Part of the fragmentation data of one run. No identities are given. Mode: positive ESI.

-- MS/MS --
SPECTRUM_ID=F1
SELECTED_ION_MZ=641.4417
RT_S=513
325.199 [0.04];
337.108 [0.07];
447.289 [0.03];
639.353 [0.02];
639.419 [0.04];
641.443 [1.00]

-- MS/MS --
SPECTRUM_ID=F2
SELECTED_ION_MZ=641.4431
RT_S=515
117.090 [0.02];
325.203 [0.04];
337.106 [0.04];
447.303 [0.01];
639.418 [0.03];
639.892 [0.02];
641.443 [1.00]

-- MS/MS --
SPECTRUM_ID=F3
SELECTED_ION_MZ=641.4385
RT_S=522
305.152 [0.05];
325.204 [0.06];
326.209 [0.04];
337.109 [0.05];
639.409 [0.04];
639.463 [0.04];
641.442 [1.00]

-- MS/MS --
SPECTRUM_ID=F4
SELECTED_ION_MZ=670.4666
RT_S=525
325.211 [0.02];
337.109 [0.02];
505.338 [0.02];
667.418 [0.05];
667.512 [0.03];
668.428 [0.02];
668.513 [0.04];
670.463 [1.00]

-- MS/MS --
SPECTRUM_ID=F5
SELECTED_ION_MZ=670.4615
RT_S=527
337.111 [0.02];
447.299 [0.02];
563.368 [0.01];
667.414 [0.04];
667.517 [0.03];
668.414 [0.02];
668.520 [0.01];
670.464 [1.00]

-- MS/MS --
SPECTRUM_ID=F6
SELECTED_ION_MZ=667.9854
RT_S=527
186.124 [1.00];
337.111 [0.73];
365.144 [0.76];
665.457 [0.95]

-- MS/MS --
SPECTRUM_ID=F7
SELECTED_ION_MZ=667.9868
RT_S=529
186.125 [0.74];
665.499 [1.00]

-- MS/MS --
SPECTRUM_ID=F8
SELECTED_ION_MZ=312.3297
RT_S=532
77.040 [0.04];
88.079 [0.11];
105.034 [0.20];
149.061 [0.52];
312.331 [1.00]

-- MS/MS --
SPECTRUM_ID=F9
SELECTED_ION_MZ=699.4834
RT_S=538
117.094 [0.01];
337.119 [0.02];
338.115 [0.01];
459.328 [0.02];
697.484 [0.02];
699.485 [1.00]

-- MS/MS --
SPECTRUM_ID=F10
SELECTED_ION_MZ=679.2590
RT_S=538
117.094 [0.04];
337.108 [0.41];
338.112 [0.09];
365.141 [1.00];
366.145 [0.23]

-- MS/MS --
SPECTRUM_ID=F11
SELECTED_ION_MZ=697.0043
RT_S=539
117.088 [1.00];
157.103 [0.83];
389.255 [0.76];
390.259 [0.74];
693.468 [0.85];
695.478 [0.98]

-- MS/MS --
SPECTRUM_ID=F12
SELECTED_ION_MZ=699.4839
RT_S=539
117.093 [0.01];
175.135 [0.01];
337.102 [0.01];
384.331 [0.01];
389.258 [0.01];
447.298 [0.02];
563.393 [0.01];
697.443 [0.01];
699.484 [1.00]

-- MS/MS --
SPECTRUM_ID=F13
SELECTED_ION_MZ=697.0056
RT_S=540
175.131 [0.41];
337.113 [1.00];
349.188 [0.37];
389.255 [0.58];
505.348 [0.84];
563.386 [0.38];
693.470 [0.57];
694.459 [0.39];
695.468 [0.59]

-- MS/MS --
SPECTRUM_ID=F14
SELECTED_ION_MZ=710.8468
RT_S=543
108.087 [0.08];
117.091 [0.07];
166.129 [0.08];
175.138 [0.07];
337.108 [0.10];
365.139 [1.00];
366.143 [0.25];
367.147 [0.09];
707.413 [0.06];
707.474 [0.10];
708.473 [0.09]

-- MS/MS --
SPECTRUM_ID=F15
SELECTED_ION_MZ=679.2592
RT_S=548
337.109 [0.50];
338.113 [0.09];
365.140 [1.00];
366.142 [0.23];
381.389 [0.09];
382.391 [0.03];
645.631 [0.14];
677.455 [0.04]

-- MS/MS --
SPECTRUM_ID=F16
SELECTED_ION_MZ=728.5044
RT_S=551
117.096 [0.01];
157.102 [0.01];
337.099 [0.01];
389.260 [0.02];
505.340 [0.02];
563.382 [0.01];
679.471 [0.02];
724.989 [0.02];
725.502 [0.08];
725.839 [0.11];
726.172 [0.06];
726.505 [0.06];
726.853 [0.01];
728.503 [1.00]

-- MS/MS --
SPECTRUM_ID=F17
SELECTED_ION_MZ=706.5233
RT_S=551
99.082 [0.16];
108.087 [0.25];
115.075 [0.11];
117.092 [0.23];
137.105 [0.09];
157.124 [0.15];
175.136 [0.39];
233.177 [0.15];
337.109 [0.08];
365.140 [1.00];
366.145 [0.27];
651.337 [0.06];
702.963 [0.05];
703.544 [0.06]

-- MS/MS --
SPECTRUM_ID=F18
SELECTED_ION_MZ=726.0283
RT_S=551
117.091 [1.00];
175.133 [0.68];
186.127 [0.52];
389.250 [0.78];
409.782 [0.45];
505.343 [0.64];
563.379 [0.56];
621.428 [0.51];
622.433 [0.67];
679.464 [0.54];
723.400 [0.90];
723.601 [0.53];
724.410 [0.51];
724.494 [0.78]

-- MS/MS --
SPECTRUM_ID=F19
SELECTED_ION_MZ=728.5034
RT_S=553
175.132 [0.01];
313.201 [0.01];
337.105 [0.02];
389.255 [0.01];
447.288 [0.01];
505.342 [0.02];
563.378 [0.01];
621.429 [0.01];
725.501 [0.08];
725.838 [0.10];
726.171 [0.10];
726.503 [0.05];
726.841 [0.01];
728.504 [1.00]

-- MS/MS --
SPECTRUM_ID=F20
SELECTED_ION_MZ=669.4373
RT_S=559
365.145 [0.10];
646.430 [0.06];
646.929 [0.05];
667.409 [0.13];
669.437 [1.00]

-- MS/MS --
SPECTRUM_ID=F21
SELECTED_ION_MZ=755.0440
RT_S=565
117.092 [0.81];
157.124 [0.44];
175.131 [1.00];
186.123 [0.68];
233.178 [0.45];
337.106 [0.44];
389.245 [0.71];
445.234 [0.44];
447.303 [0.49];
505.338 [0.82];
563.389 [0.51];
621.423 [0.83];
679.470 [0.53];
737.508 [0.48]

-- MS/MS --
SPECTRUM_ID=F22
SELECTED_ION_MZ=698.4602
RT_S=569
117.090 [0.05];
337.107 [0.07];
384.336 [0.09];
675.452 [0.10];
698.460 [1.00]

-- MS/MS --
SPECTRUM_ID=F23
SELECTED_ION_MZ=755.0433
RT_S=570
117.091 [1.00];
447.293 [0.82]

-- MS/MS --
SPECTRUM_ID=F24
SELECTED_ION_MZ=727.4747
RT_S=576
87.048 [0.05];
108.088 [0.07];
137.108 [0.05];
704.469 [0.07];
725.505 [0.38];
725.839 [0.46];
727.479 [1.00]

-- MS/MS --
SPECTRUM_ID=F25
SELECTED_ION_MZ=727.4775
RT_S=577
87.045 [0.06];
108.088 [0.09];
117.089 [0.07];
157.124 [0.05];
175.136 [0.09];
447.295 [0.04];
563.383 [0.04];
704.480 [0.05];
705.483 [0.05];
725.498 [0.22];
725.839 [0.27];
727.475 [1.00]

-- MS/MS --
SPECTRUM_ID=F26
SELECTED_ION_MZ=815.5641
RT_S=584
337.109 [0.04];
338.111 [0.02];
389.251 [0.03];
438.297 [0.03];
621.425 [0.02];
679.468 [0.02];
815.566 [1.00]

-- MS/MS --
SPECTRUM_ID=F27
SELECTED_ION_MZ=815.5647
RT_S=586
117.094 [0.02];
175.134 [0.02];
186.131 [0.01];
273.190 [0.01];
337.103 [0.02];
389.252 [0.02];
447.301 [0.02];
505.343 [0.02];
563.386 [0.01];
621.422 [0.02];
679.467 [0.01];
815.565 [1.00]

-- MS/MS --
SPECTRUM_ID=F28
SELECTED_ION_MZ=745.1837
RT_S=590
87.045 [0.06];
337.110 [0.05];
745.186 [1.00]

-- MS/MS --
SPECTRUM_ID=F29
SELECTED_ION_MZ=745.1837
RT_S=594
337.111 [0.09];
745.184 [1.00]

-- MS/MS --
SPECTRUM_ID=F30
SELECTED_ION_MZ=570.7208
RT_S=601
174.070 [0.07];
249.063 [0.05];
337.109 [0.05];
570.720 [1.00]

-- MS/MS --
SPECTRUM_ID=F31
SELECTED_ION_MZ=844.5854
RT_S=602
337.105 [0.05];
621.428 [0.02];
679.482 [0.02];
738.513 [0.02];
844.588 [1.00]

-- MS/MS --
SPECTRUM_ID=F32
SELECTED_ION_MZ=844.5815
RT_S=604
117.092 [0.03];
337.104 [0.04];
621.419 [0.03];
844.587 [1.00]

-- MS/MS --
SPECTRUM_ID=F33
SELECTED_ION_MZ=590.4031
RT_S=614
117.091 [0.03];
203.090 [0.03];
204.090 [0.03];
232.111 [0.02];
307.110 [0.02];
409.280 [0.03];
539.269 [0.02];
587.554 [0.02];
590.405 [1.00]

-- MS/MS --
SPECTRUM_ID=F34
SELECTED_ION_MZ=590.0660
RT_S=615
203.088 [0.03];
204.091 [0.03];
249.071 [0.03];
590.068 [1.00]

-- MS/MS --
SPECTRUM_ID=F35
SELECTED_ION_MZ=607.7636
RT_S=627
115.073 [0.39];
117.092 [1.00];
155.079 [0.45];
203.094 [0.67];
209.034 [0.44];
232.117 [0.86];
261.141 [0.41];
423.189 [0.49];
438.291 [0.39];
447.294 [0.46];
525.863 [0.39];
563.367 [0.50];
597.309 [0.54];
605.404 [0.38]

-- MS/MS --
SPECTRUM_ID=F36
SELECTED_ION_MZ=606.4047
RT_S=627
117.091 [0.63];
174.072 [0.71];
203.092 [0.75];
232.116 [1.00];
261.135 [0.59];
313.199 [0.41];
389.258 [0.68];
409.273 [0.40];
438.279 [0.37];
447.292 [0.43];
468.318 [0.43];
496.339 [0.37];
563.378 [0.44];
583.394 [0.39]

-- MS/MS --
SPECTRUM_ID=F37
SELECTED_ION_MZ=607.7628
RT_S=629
174.077 [0.71];
175.070 [0.66];
203.097 [0.74];
204.091 [0.74];
232.112 [0.83];
261.138 [0.98];
447.300 [0.66];
563.379 [1.00];
564.378 [0.84]

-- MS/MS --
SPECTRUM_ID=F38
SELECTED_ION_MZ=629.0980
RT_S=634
174.074 [0.03];
232.117 [0.04];
286.885 [0.06];
313.210 [0.02];
386.812 [0.02];
438.294 [0.02];
447.292 [0.03];
629.097 [1.00]

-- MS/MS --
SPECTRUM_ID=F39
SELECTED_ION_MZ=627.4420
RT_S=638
155.080 [0.07];
261.133 [0.05];
351.224 [0.05];
389.251 [0.07];
447.300 [0.05];
477.987 [0.06];
496.333 [0.07];
525.854 [0.05];
542.015 [0.10];
560.016 [0.06];
621.427 [0.06];
623.956 [0.05];
624.035 [1.00];
625.040 [0.20]

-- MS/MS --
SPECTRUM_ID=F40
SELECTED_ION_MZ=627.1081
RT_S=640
174.071 [0.08];
203.096 [0.04];
232.116 [0.05];
261.137 [0.04];
389.264 [0.03];
409.264 [0.07];
447.300 [0.04];
541.010 [0.04];
542.011 [0.07];
563.375 [0.04];
621.416 [0.05];
623.031 [0.07];
624.037 [1.00];
625.043 [0.13]

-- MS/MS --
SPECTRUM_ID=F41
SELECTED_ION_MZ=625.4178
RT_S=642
477.991 [0.04];
540.008 [0.11];
558.019 [0.04];
622.031 [1.00];
623.035 [0.26]

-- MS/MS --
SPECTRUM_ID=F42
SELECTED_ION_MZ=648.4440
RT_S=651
115.076 [0.02];
117.090 [0.02];
337.107 [0.29];
338.107 [0.05];
380.754 [0.02];
389.252 [0.02];
409.255 [0.02];
409.769 [0.02];
438.293 [0.03];
447.293 [0.03];
467.320 [0.02];
563.381 [0.02];
621.417 [0.03];
648.445 [1.00]

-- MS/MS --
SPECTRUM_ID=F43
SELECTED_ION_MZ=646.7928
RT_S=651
117.091 [0.13];
174.069 [0.15];
175.132 [0.13];
203.092 [0.17];
232.114 [0.14];
337.105 [1.00];
380.247 [0.21];
389.252 [0.24];
438.285 [0.25];
447.294 [0.22];
496.332 [0.15];
505.326 [0.22];
563.382 [0.16];
621.413 [0.18]

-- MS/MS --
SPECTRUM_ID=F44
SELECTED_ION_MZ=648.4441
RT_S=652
174.073 [0.02];
175.074 [0.02];
232.117 [0.02];
337.106 [0.20];
338.113 [0.02];
389.252 [0.02];
438.284 [0.02];
447.294 [0.03];
467.310 [0.02];
496.332 [0.03];
505.339 [0.02];
563.391 [0.02];
621.428 [0.02];
648.444 [1.00]

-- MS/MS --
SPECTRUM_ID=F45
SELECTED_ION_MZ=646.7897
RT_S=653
203.096 [0.30];
313.196 [0.20];
337.105 [1.00];
389.248 [0.31];
409.265 [0.24];
438.292 [0.33];
438.798 [0.30];
447.290 [0.29];
467.313 [0.22];
496.331 [0.20];
505.338 [0.33];
525.354 [0.26];
563.388 [0.32];
621.430 [0.21]

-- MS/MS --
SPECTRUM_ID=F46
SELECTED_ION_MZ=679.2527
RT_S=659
252.862 [0.05];
272.870 [0.05];
288.883 [0.14];
337.105 [0.47];
338.112 [0.13];
365.138 [1.00];
366.139 [0.15];
677.413 [0.15]

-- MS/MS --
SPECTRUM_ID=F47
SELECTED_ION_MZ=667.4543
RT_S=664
117.091 [0.03];
175.132 [0.05];
273.195 [0.03];
380.248 [0.03];
409.272 [0.03];
409.771 [0.03];
438.291 [0.06];
447.293 [0.05];
467.312 [0.05];
496.831 [0.03];
505.334 [0.05];
563.373 [0.03];
621.429 [0.03];
667.455 [1.00]

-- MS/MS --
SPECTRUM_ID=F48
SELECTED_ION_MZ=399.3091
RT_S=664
115.965 [0.13];
117.959 [0.06];
133.978 [0.12];
399.310 [1.00]

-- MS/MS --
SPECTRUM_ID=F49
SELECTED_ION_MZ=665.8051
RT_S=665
175.132 [0.56];
371.247 [0.52];
380.241 [0.50];
380.751 [0.54];
389.257 [0.63];
409.270 [0.65];
438.289 [0.95];
447.297 [1.00];
467.309 [0.62];
467.818 [0.58];
505.340 [0.80];
506.341 [0.57];
563.378 [0.62];
621.418 [0.50]

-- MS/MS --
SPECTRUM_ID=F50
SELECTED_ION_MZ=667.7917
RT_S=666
186.125 [0.03];
215.145 [0.03];
389.258 [0.04];
409.271 [0.04];
438.290 [0.02];
438.797 [0.02];
447.294 [0.05];
467.311 [0.03];
496.325 [0.02];
505.331 [0.02];
525.345 [0.03];
563.375 [0.03];
621.422 [0.03];
667.792 [1.00]

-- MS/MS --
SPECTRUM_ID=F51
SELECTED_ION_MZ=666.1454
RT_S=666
186.126 [0.63];
342.218 [0.56];
351.224 [0.79];
380.252 [0.67];
389.255 [0.91];
409.263 [0.83];
438.789 [0.99];
447.290 [0.54];
467.312 [1.00];
467.820 [0.85];
505.336 [0.86];
525.359 [0.87];
563.377 [1.00];
621.420 [0.77]

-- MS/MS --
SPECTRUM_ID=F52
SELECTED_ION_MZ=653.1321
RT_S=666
108.086 [0.17];
117.090 [0.12];
137.107 [0.08];
157.124 [0.08];
166.133 [0.05];
175.133 [0.09];
233.175 [0.06];
337.047 [0.06];
337.107 [1.00];
338.111 [0.24];
447.292 [0.07];
505.339 [0.06];
563.379 [0.05];
621.426 [0.08]

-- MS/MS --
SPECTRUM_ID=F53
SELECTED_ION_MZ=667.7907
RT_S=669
117.093 [0.02];
175.132 [0.02];
380.249 [0.02];
389.254 [0.03];
409.264 [0.02];
438.290 [0.04];
447.294 [0.04];
467.313 [0.03];
496.328 [0.02];
505.328 [0.02];
554.368 [0.02];
563.379 [0.02];
621.425 [0.03];
667.791 [1.00]

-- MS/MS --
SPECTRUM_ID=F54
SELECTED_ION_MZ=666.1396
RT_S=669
117.090 [0.54];
371.239 [0.44];
389.254 [0.72];
409.265 [0.83];
438.288 [0.79];
438.787 [0.56];
447.296 [0.87];
467.308 [0.73];
467.811 [0.40];
496.326 [0.62];
496.840 [0.41];
505.338 [1.00];
563.380 [0.54];
621.421 [0.52]

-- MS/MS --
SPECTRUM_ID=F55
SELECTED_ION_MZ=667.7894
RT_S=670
175.133 [0.02];
351.224 [0.02];
380.248 [0.02];
389.257 [0.03];
409.267 [0.03];
438.290 [0.03];
447.297 [0.04];
467.309 [0.03];
496.335 [0.03];
505.338 [0.03];
525.356 [0.02];
563.377 [0.03];
621.422 [0.05];
667.791 [1.00]

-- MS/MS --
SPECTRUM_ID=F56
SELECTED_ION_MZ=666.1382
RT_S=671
117.091 [0.65];
175.134 [0.74];
380.247 [0.48];
389.250 [0.85];
409.269 [0.62];
438.293 [0.96];
438.787 [0.46];
447.295 [1.00];
448.296 [0.51];
467.314 [0.95];
496.332 [0.49];
505.339 [0.46];
563.377 [0.57];
621.421 [0.82]

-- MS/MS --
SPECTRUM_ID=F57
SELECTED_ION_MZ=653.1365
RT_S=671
81.033 [0.04];
87.044 [0.04];
108.085 [0.12];
117.092 [0.13];
137.108 [0.06];
157.126 [0.06];
175.134 [0.08];
233.171 [0.05];
337.106 [1.00];
338.112 [0.21];
389.254 [0.06];
447.295 [0.09];
505.335 [0.07];
563.363 [0.04]

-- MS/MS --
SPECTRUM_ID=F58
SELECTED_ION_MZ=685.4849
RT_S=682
117.092 [0.66];
337.100 [0.65];
380.247 [0.61];
389.253 [0.77];
409.272 [1.00];
438.288 [0.60];
438.788 [0.58];
447.294 [0.97];
467.315 [0.65];
496.833 [0.71];
505.339 [0.68];
525.347 [0.60];
679.452 [0.71];
680.464 [0.56]

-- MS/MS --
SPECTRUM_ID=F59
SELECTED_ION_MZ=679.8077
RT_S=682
117.094 [0.10];
337.106 [0.43];
338.112 [0.07];
365.137 [1.00];
366.141 [0.17];
389.254 [0.10];
409.264 [0.14];
438.290 [0.15];
447.299 [0.08];
467.310 [0.12];
496.331 [0.09];
505.335 [0.07];
676.786 [0.07];
677.419 [0.09]

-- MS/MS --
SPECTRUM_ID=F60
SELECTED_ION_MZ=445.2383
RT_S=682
179.068 [0.05];
352.681 [0.12];
353.181 [0.07];
353.679 [0.05];
443.338 [1.00];
445.239 [0.38]

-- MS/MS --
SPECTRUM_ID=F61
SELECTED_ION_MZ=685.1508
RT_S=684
157.104 [0.51];
380.250 [0.77];
389.254 [0.57];
409.265 [1.00];
409.768 [0.51];
438.287 [0.63];
438.795 [0.56];
447.291 [0.90];
467.309 [0.65];
505.337 [0.44];
525.351 [0.68];
563.382 [0.43];
621.418 [0.71];
679.465 [0.90]

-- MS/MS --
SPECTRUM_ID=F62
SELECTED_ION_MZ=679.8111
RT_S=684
117.093 [0.12];
337.107 [0.42];
365.138 [1.00];
366.143 [0.17];
380.241 [0.08];
409.269 [0.07];
438.286 [0.12];
438.789 [0.10];
447.292 [0.12];
467.310 [0.15];
467.810 [0.07];
496.329 [0.12];
505.336 [0.09];
563.378 [0.10]

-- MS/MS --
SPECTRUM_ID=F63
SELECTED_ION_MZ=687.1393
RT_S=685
186.124 [0.04];
380.249 [0.06];
389.255 [0.04];
409.271 [0.05];
409.771 [0.03];
438.290 [0.06];
438.793 [0.03];
447.294 [0.06];
467.307 [0.06];
496.334 [0.03];
505.333 [0.04];
621.422 [0.04];
679.471 [0.04];
687.138 [1.00]

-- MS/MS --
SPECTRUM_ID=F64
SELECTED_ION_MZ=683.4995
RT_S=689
365.138 [0.53];
366.138 [0.50];
380.244 [0.76];
389.253 [0.59];
409.269 [0.70];
438.289 [1.00];
438.790 [0.50];
447.293 [0.80];
467.310 [0.81];
496.328 [0.43];
505.336 [0.45];
563.377 [0.43];
621.422 [0.70];
679.461 [0.49]

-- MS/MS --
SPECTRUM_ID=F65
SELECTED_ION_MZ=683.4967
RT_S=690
117.092 [0.64];
337.109 [0.62];
365.137 [0.53];
366.141 [0.57];
380.245 [0.71];
389.254 [0.53];
409.270 [0.56];
438.288 [0.97];
438.794 [0.65];
447.295 [0.92];
467.310 [0.71];
496.333 [1.00];
505.337 [0.92];
525.350 [0.75]

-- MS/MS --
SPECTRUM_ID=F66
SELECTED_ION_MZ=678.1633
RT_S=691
337.104 [0.39];
351.226 [0.09];
365.138 [1.00];
366.141 [0.22];
380.248 [0.10];
389.258 [0.14];
409.271 [0.24];
438.289 [0.10];
438.789 [0.17];
447.293 [0.14];
467.311 [0.22];
496.334 [0.15];
496.834 [0.14];
563.377 [0.09]

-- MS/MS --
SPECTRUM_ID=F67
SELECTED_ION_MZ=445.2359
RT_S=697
259.034 [0.07];
315.091 [0.06];
389.172 [0.13];
399.235 [0.06];
443.337 [1.00];
445.239 [0.38]

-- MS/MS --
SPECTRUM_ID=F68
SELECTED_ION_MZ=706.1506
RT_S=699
365.138 [0.47];
366.139 [0.06];
438.287 [0.08];
447.291 [0.04];
467.812 [0.04];
496.335 [0.04];
496.826 [0.05];
525.341 [0.04];
554.378 [0.04];
563.371 [0.05];
583.394 [0.04];
621.417 [0.04];
679.472 [0.04];
706.149 [1.00]

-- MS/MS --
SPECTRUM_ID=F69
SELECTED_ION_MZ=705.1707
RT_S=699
233.179 [0.10];
365.138 [1.00];
366.140 [0.12];
380.243 [0.13];
380.749 [0.09];
409.268 [0.12];
438.286 [0.15];
447.297 [0.10];
467.309 [0.12];
505.335 [0.14];
525.350 [0.08];
554.382 [0.09];
621.429 [0.13];
679.469 [0.08]

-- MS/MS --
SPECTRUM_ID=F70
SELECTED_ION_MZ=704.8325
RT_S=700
365.135 [1.00];
366.144 [0.25];
380.248 [0.16];
389.252 [0.23];
409.267 [0.18];
409.770 [0.16];
447.294 [0.19];
467.310 [0.24];
496.333 [0.28];
505.338 [0.18];
526.353 [0.16];
563.380 [0.15];
621.421 [0.20];
679.462 [0.22]

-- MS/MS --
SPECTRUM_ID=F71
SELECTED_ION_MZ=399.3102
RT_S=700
115.962 [0.11];
117.961 [0.08];
133.970 [0.05];
151.985 [0.05];
397.301 [0.05];
399.308 [1.00]

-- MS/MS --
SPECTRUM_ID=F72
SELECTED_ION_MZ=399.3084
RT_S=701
115.965 [0.16];
118.968 [0.08];
133.969 [0.09];
399.310 [1.00]

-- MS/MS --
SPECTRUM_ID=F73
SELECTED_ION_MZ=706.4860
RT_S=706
365.138 [0.12];
380.248 [0.03];
389.251 [0.04];
409.265 [0.04];
438.291 [0.05];
438.791 [0.03];
447.289 [0.04];
467.308 [0.04];
496.328 [0.04];
505.334 [0.03];
525.352 [0.03];
621.416 [0.03];
679.464 [0.03];
706.485 [1.00]

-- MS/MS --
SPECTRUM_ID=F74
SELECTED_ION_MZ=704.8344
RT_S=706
117.093 [0.18];
186.126 [0.20];
365.137 [1.00];
380.252 [0.26];
389.248 [0.27];
409.270 [0.35];
438.286 [0.36];
447.294 [0.32];
467.311 [0.27];
505.341 [0.28];
525.354 [0.30];
563.378 [0.27];
621.417 [0.30];
679.467 [0.32]

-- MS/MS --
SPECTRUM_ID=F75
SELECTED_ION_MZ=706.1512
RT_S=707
365.135 [0.08];
380.245 [0.04];
389.252 [0.03];
409.271 [0.06];
438.292 [0.07];
438.792 [0.05];
447.296 [0.03];
467.313 [0.05];
467.813 [0.04];
496.329 [0.05];
505.333 [0.04];
621.417 [0.05];
679.463 [0.04];
706.150 [1.00]

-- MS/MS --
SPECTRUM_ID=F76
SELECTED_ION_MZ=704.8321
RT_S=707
365.134 [1.00];
380.247 [0.45];
409.263 [0.34];
438.291 [0.62];
438.790 [0.39];
447.292 [0.49];
467.303 [0.44];
467.816 [0.41];
496.330 [0.46];
505.335 [0.45];
525.352 [0.44];
563.377 [0.49];
621.420 [0.33];
679.462 [0.40]

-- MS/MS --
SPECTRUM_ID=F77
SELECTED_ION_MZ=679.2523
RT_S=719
288.882 [0.04];
290.877 [0.05];
337.106 [0.43];
338.112 [0.09];
365.137 [1.00];
366.139 [0.20];
367.144 [0.04];
677.408 [0.19]

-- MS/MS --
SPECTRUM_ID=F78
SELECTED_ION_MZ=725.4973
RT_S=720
380.249 [0.08];
409.266 [0.12];
438.287 [0.06];
447.290 [0.06];
525.352 [0.07];
679.448 [0.06];
725.494 [1.00]

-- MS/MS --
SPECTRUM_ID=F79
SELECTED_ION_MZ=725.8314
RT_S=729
380.262 [0.01];
438.288 [0.01];
467.310 [0.01];
496.334 [0.02];
505.327 [0.01];
525.354 [0.01];
563.375 [0.01];
679.462 [0.01];
725.832 [1.00]

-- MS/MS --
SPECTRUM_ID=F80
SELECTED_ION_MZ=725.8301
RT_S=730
158.964 [0.03];
216.928 [0.03];
226.949 [0.04];
252.875 [0.07];
320.863 [0.09];
388.845 [0.04];
467.316 [0.03];
525.856 [0.03];
706.153 [0.03];
706.488 [0.03];
725.829 [1.00]

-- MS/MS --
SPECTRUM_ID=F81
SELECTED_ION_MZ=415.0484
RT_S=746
105.033 [0.32];
149.060 [1.00];
150.063 [0.09];
150.983 [0.09];
168.996 [0.06];
195.011 [0.07];
212.984 [0.17];
220.991 [0.04];
230.994 [0.04];
238.999 [0.18];
239.999 [0.03];
265.016 [0.07];
281.032 [0.03];
283.026 [0.24]

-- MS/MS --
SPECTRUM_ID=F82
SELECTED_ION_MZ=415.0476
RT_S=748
105.034 [0.28];
149.060 [1.00];
150.063 [0.07];
150.985 [0.11];
168.995 [0.06];
194.972 [0.03];
195.009 [0.10];
212.983 [0.13];
230.998 [0.06];
239.001 [0.13];
240.004 [0.03];
265.019 [0.03];
283.024 [0.23];
284.031 [0.04]

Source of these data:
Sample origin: Homo sapiens
Instrument: maXis
Preparation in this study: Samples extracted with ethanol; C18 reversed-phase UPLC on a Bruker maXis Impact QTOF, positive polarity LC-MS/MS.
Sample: clinical group: healthy late preterm infant; method: C18 RP-UPLC maXis Impact positive mode; material: skin swab
Repository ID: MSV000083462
